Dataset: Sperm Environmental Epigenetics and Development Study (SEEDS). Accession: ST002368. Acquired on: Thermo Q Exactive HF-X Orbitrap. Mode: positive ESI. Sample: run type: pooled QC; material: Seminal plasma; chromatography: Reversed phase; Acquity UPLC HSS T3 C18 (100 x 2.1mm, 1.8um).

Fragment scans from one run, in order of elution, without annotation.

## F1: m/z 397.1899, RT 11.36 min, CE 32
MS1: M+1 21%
Very strong (60-100%): 303.122 / 365.164 / 383.174
Strong (25-60%): 321.136
Medium (5-25%): 56.965 / 223.101 / 259.138 / 275.133 / 277.148 / 285.162 / 311.132 / 329.143 / 347.153
Weak (0-5%): 205.090 / 249.116 / 257.123 / 267.142 / 293.128

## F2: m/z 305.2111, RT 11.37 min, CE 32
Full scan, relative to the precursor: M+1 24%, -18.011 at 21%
Very strong (60-100%): 305.215
Strong (25-60%): 273.185
Medium (5-25%): 117.070 / 123.080 / 129.070 / 131.086 / 143.085 / 147.082 / 157.101 / 161.096 / 171.116 / 189.093 / 207.101 / 213.164 / 218.869 / 220.883 / 227.179 / 245.194

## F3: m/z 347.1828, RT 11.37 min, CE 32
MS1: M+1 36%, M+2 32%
Very strong (60-100%): 347.185
Medium (5-25%): 303.160 / 329.163
Weak (0-5%): 56.965 / 129.050 / 173.133 / 174.991 / 221.134 / 233.073 / 277.151 / 285.159 / 297.188 / 311.131 / 315.200 / 321.150 / 329.245

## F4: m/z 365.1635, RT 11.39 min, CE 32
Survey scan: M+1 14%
Very strong (60-100%): 303.121 / 321.137
Strong (25-60%): 56.965 / 174.990 / 277.149 / 329.144 / 347.154
Medium (5-25%): 218.869 / 223.102 / 259.138 / 265.076 / 275.131 / 285.162 / 293.119 / 311.133 / 329.239 / 336.933 / 347.248

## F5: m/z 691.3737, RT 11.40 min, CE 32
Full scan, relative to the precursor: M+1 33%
Very strong (60-100%): 303.120 / 365.165 / 383.174
Strong (25-60%): 321.138 / 329.145 / 347.153 / 629.338 / 655.350 / 691.372
Medium (5-25%): 56.965 / 223.101 / 259.136 / 277.146 / 285.160 / 311.132 / 567.300 / 611.324 / 673.361

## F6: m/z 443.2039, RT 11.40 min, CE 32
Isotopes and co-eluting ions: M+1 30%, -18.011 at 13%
Very strong (60-100%): 425.220 / 443.210
Medium (5-25%): 303.126 / 365.164 / 383.176 / 407.221
Weak (0-5%): 316.127 / 321.136 / 397.196 / 403.244

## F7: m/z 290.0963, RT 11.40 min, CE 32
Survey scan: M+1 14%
Very strong (60-100%): 55.935
Strong (25-60%): 72.937 / 165.971 / 218.869
Medium (5-25%): 71.929 / 84.959 / 90.948 / 91.055 / 113.977 / 128.964 / 137.977 / 178.979 / 183.984 / 184.905 / 242.074 / 290.092

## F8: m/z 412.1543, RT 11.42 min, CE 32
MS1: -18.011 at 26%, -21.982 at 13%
Very strong (60-100%): 100.112 / 286.755 / 302.763 / 312.732

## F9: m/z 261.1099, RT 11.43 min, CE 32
Very strong (60-100%): 84.960 / 131.087 / 135.014 / 145.103 / 201.046 / 201.167 / 214.962 / 247.051
Strong (25-60%): 91.054 / 117.071 / 119.087 / 153.026 / 168.922 / 169.927 / 185.930 / 186.931 / 204.941 / 218.871

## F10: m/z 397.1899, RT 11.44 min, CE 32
Very strong (60-100%): 397.189
Medium (5-25%): 303.121 / 321.131 / 365.161 / 383.174
Weak (0-5%): 88.998 / 96.047 / 177.868 / 277.150 / 311.207 / 347.150 / 379.180

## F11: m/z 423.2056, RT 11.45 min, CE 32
Very strong (60-100%): 391.180
Strong (25-60%): 223.101 / 329.137 / 347.150 / 409.189
Medium (5-25%): 56.965 / 205.092 / 249.119 / 355.162 / 365.172 / 373.174 / 405.265
Weak (0-5%): 65.012 / 159.118 / 267.127 / 285.153 / 304.709

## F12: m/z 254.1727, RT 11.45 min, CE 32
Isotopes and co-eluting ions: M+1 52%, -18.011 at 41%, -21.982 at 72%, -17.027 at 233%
Very strong (60-100%): 222.148 / 240.938
Strong (25-60%): 84.961 / 96.117
Medium (5-25%): 79.051 / 80.948 / 155.815 / 156.091

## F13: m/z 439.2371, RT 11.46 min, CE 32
Very strong (60-100%): 339.191 / 421.179
Strong (25-60%): 130.050 / 341.207 / 357.203 / 377.197
Medium (5-25%): 98.934 / 112.862

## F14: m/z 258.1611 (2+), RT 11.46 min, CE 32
Very strong (60-100%): 85.028 / 88.039
Strong (25-60%): 69.070 / 81.070 / 148.596 / 155.604 / 162.612 / 169.620 / 428.281
Medium (5-25%): 55.055 / 60.081 / 95.085 / 109.101 / 144.103 / 158.581 / 162.112 / 272.185 / 284.187

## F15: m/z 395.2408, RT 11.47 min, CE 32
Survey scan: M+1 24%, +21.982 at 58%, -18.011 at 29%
Very strong (60-100%): 377.231
Strong (25-60%): 98.804 / 303.191
Medium (5-25%): 71.460 / 86.613 / 136.774

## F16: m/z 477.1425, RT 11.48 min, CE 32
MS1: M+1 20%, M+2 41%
Very strong (60-100%): 459.136
Medium (5-25%): 80.947 / 301.167

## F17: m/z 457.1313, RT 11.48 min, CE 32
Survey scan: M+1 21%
Very strong (60-100%): 439.124
Strong (25-60%): 385.117 / 397.072 / 412.285 / 443.185
Medium (5-25%): 157.187

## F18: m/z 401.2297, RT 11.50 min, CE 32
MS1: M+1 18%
Very strong (60-100%): 401.231
Weak (0-5%): 383.218

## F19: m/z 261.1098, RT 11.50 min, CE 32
Very strong (60-100%): 135.013 / 201.045 / 214.962
Strong (25-60%): 84.960 / 153.025 / 168.927 / 169.926 / 173.051 / 186.933 / 204.940 / 218.872 / 232.971
Medium (5-25%): 100.951 / 115.008 / 131.086

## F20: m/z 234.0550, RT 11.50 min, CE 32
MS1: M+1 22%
Very strong (60-100%): 145.049 / 174.052 / 202.048
Strong (25-60%): 55.935 / 72.937 / 84.960 / 90.948
Medium (5-25%): 102.948 / 120.958 / 132.958 / 142.981 / 144.957 / 156.039 / 158.975 / 173.047 / 191.982 / 217.005 / 220.030

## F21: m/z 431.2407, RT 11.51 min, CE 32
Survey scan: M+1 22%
Very strong (60-100%): 399.209
Strong (25-60%): 107.873 / 304.180

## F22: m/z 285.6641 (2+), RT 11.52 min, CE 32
Very strong (60-100%): 84.960 / 130.086 / 162.113 / 257.104 / 272.080 / 285.665
Strong (25-60%): 76.039 / 85.028 / 95.085 / 98.060 / 145.065 / 231.133 / 234.152 / 238.877 / 254.069 / 256.886 / 257.882 / 289.125

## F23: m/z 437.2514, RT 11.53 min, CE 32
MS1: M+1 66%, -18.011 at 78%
Very strong (60-100%): 291.216 / 337.220
Strong (25-60%): 290.210 / 336.218
Medium (5-25%): 107.074 / 120.081 / 216.053 / 235.154 / 391.180 / 391.294 / 419.304

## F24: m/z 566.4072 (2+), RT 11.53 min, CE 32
Very strong (60-100%): 467.910
Strong (25-60%): 80.948 / 134.342 / 162.373 / 307.806 / 419.857 / 443.745 / 449.902 / 606.834 / 654.875 / 699.080

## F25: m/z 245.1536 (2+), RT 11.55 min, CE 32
Very strong (60-100%): 183.912
Strong (25-60%): 85.029 / 86.990 / 199.943 / 213.959 / 217.953 / 218.870 / 231.045 / 231.971 / 368.277
Medium (5-25%): 57.070 / 58.996 / 84.960 / 105.001 / 201.923 / 203.880 / 220.885 / 312.218

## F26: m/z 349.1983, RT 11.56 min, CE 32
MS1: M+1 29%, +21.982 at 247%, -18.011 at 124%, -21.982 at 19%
Very strong (60-100%): 331.186 / 335.111
Strong (25-60%): 93.070 / 200.879 / 280.139 / 290.943 / 307.852

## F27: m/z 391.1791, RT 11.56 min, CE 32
Very strong (60-100%): 149.024
Strong (25-60%): 373.167
Medium (5-25%): 71.086 / 167.034 / 187.006 / 265.053 / 277.090 / 329.140 / 355.157 / 359.162 / 377.174
Weak (0-5%): 132.994 / 303.162

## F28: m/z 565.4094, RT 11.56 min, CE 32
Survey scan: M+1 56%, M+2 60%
Very strong (60-100%): 191.946 / 238.528

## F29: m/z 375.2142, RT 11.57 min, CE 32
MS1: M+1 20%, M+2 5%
Very strong (60-100%): 375.211
Weak (0-5%): 357.200

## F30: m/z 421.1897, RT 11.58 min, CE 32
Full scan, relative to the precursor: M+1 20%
Very strong (60-100%): 389.164
Strong (25-60%): 371.153
Medium (5-25%): 183.033 / 239.060 / 245.085 / 265.074 / 283.083 / 301.148 / 353.142 / 407.173
Weak (0-5%): 165.023 / 199.027 / 211.027 / 221.048 / 247.061 / 263.097 / 319.162
